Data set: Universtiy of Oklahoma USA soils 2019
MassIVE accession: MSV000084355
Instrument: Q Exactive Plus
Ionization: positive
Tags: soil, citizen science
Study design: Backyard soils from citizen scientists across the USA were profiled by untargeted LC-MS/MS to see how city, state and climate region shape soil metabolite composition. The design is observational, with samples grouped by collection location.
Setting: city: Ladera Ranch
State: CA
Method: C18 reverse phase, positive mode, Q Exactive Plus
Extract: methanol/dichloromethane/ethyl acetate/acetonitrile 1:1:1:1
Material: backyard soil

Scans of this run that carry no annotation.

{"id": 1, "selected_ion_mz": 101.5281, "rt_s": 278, "Mz": [56.966, 70.013, 79.018, 88.024], "I": [100, 17, 50, 16]}

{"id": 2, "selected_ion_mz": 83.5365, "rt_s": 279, "Mz": [52.885, 53.790, 56.050, 72.202, 80.325], "I": [15, 16, 100, 16, 16]}

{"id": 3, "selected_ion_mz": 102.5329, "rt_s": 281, "Mz": [56.965, 70.013, 79.018, 88.024], "I": [100, 9, 45, 21]}

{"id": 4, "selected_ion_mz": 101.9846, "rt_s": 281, "Mz": [56.965, 70.013, 79.018, 88.024], "I": [100, 13, 48, 22]}

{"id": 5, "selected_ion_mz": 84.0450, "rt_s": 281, "Mz": [56.050, 84.045], "I": [19, 100]}

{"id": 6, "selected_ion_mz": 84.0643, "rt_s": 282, "Mz": [56.050, 67.055], "I": [100, 6]}

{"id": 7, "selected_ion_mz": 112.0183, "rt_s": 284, "Mz": [56.965, 61.040, 68.008, 70.066, 77.013, 86.019, 88.004, 89.002, 98.008, 100.029], "I": [38, 9, 22, 5, 100, 33, 5, 46, 37, 8]}

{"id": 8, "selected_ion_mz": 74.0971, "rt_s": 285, "Mz": [56.050, 57.034, 57.071, 58.942, 74.097], "I": [26, 9, 2, 1, 100]}

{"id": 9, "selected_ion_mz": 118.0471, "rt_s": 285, "Mz": [55.055, 58.066, 59.074, 72.081], "I": [11, 83, 90, 100]}

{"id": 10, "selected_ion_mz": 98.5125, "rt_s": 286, "Mz": [56.965], "I": [100]}

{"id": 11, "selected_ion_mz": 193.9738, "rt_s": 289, "Mz": [58.066, 107.049, 135.044, 152.947, 170.957], "I": [25, 20, 100, 2, 2]}

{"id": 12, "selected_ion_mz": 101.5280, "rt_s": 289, "Mz": [56.965, 70.013, 79.018, 88.024], "I": [100, 17, 51, 16]}

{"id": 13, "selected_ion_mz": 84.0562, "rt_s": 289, "Mz": [56.050, 84.056], "I": [82, 100]}

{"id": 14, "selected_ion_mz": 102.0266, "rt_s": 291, "Mz": [56.965, 70.013, 79.018, 88.024], "I": [100, 13, 48, 23]}

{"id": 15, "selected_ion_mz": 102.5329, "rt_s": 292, "Mz": [56.965, 70.013, 79.018, 88.024], "I": [100, 9, 42, 20]}

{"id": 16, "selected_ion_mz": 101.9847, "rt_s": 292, "Mz": [56.965, 70.013, 79.018, 88.024], "I": [100, 14, 47, 24]}

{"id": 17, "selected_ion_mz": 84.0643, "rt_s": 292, "Mz": [56.050], "I": [100]}

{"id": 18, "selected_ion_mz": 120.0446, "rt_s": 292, "Mz": [102.092, 115.977, 120.045], "I": [100, 6, 7]}

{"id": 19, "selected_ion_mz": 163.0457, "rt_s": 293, "Mz": [80.946, 84.960, 105.034, 116.966, 122.019, 138.034, 139.982, 140.030, 163.046], "I": [7, 4, 4, 12, 6, 8, 23, 100, 56]}

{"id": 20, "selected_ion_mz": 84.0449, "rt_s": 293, "Mz": [56.050, 84.045], "I": [21, 100]}

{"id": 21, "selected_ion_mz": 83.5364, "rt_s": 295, "Mz": [56.050, 72.828], "I": [100, 19]}

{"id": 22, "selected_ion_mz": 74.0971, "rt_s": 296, "Mz": [56.050, 57.034, 74.097], "I": [22, 9, 100]}

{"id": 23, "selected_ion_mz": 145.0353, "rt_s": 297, "Mz": [60.987, 78.998, 97.008, 104.009, 121.966, 122.019, 140.030, 145.035], "I": [4, 8, 10, 3, 4, 100, 2, 12]}

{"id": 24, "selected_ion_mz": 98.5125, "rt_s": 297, "Mz": [56.966], "I": [100]}

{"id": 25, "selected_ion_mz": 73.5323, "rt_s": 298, "Mz": [51.715, 56.050, 57.034, 71.002], "I": [8, 100, 41, 9]}

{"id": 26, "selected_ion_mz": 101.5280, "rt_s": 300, "Mz": [56.965, 59.061, 70.013, 79.018, 88.024], "I": [100, 2, 17, 49, 16]}

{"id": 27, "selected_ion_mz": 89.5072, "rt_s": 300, "Mz": [61.029, 72.045, 72.081], "I": [8, 16, 100]}

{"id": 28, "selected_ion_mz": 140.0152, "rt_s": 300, "Mz": [56.965, 57.935, 74.097, 114.089, 116.972], "I": [27, 2, 100, 8, 11]}

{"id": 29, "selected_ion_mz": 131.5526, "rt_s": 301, "Mz": [60.987, 69.071, 78.998, 80.993, 86.097, 97.008, 99.004, 104.009, 120.024, 122.019], "I": [2, 2, 5, 4, 34, 11, 49, 3, 2, 100]}

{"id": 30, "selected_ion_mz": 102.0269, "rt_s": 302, "Mz": [56.966, 70.013, 79.018, 88.024], "I": [100, 12, 51, 22]}

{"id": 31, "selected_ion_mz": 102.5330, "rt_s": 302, "Mz": [56.966, 70.013, 79.018, 88.024, 97.029], "I": [100, 13, 42, 20, 2]}

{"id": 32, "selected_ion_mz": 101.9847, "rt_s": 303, "Mz": [56.966, 70.013, 79.018, 88.024], "I": [100, 12, 50, 23]}

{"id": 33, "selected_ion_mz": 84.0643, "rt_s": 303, "Mz": [56.050], "I": [100]}

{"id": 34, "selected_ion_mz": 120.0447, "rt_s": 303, "Mz": [60.959, 69.884, 89.025, 95.010, 102.092, 120.045], "I": [5, 6, 5, 5, 100, 23]}

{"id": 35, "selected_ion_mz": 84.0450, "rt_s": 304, "Mz": [56.050, 57.934, 73.032, 82.095, 84.045], "I": [21, 1, 1, 1, 100]}

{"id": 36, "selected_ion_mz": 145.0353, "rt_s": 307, "Mz": [60.987, 62.930, 78.998, 97.008, 104.009, 121.966, 122.019, 145.035], "I": [5, 2, 7, 11, 4, 6, 100, 14]}

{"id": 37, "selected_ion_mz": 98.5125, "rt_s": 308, "Mz": [56.966, 70.066], "I": [100, 2]}

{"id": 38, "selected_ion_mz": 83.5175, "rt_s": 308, "Mz": [56.050, 59.606, 71.544, 76.966], "I": [100, 22, 36, 21]}

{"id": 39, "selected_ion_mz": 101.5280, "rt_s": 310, "Mz": [56.965, 59.061, 70.013, 79.018, 88.024], "I": [100, 2, 16, 48, 16]}

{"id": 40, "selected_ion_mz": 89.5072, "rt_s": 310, "Mz": [61.029, 72.045, 72.081], "I": [16, 16, 100]}

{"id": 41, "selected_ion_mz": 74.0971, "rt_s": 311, "Mz": [51.431, 52.011, 56.050, 56.904, 57.034, 57.070, 70.956, 70.959, 74.097], "I": [1, 1, 20, 1, 9, 1, 1, 2, 100]}

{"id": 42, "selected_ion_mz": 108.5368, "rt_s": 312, "Mz": [56.965, 67.055, 71.030, 77.002, 86.007, 86.026, 95.012], "I": [32, 19, 22, 7, 100, 14, 10]}

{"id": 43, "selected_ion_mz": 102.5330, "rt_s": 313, "Mz": [56.966, 70.013, 79.018, 88.024], "I": [100, 10, 50, 20]}

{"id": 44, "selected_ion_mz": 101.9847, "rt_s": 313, "Mz": [56.966, 70.013, 79.018, 88.024], "I": [100, 13, 45, 21]}

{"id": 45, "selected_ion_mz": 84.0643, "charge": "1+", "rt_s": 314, "Mz": [56.050, 58.980, 65.096, 69.093], "I": [100, 4, 4, 4]}

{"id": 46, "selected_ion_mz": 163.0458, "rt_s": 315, "Mz": [80.946, 84.960, 105.034, 116.966, 122.019, 138.034, 139.982, 140.030, 163.046], "I": [6, 5, 5, 8, 7, 8, 20, 100, 57]}

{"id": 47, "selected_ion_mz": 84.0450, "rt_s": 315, "Mz": [56.050, 67.055, 81.965, 84.045], "I": [20, 1, 1, 100]}

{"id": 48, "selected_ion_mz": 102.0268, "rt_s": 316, "Mz": [56.965, 70.013, 79.018, 88.024], "I": [100, 14, 45, 21]}

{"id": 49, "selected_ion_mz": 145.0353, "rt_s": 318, "Mz": [60.987, 62.930, 78.997, 84.960, 97.008, 104.009, 121.966, 122.019, 140.030, 145.035], "I": [4, 3, 6, 2, 11, 4, 7, 100, 2, 14]}

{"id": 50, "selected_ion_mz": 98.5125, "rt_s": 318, "Mz": [56.965], "I": [100]}

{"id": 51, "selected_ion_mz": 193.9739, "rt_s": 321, "Mz": [58.066, 107.049, 135.044, 170.958, 176.071], "I": [23, 16, 100, 3, 2]}
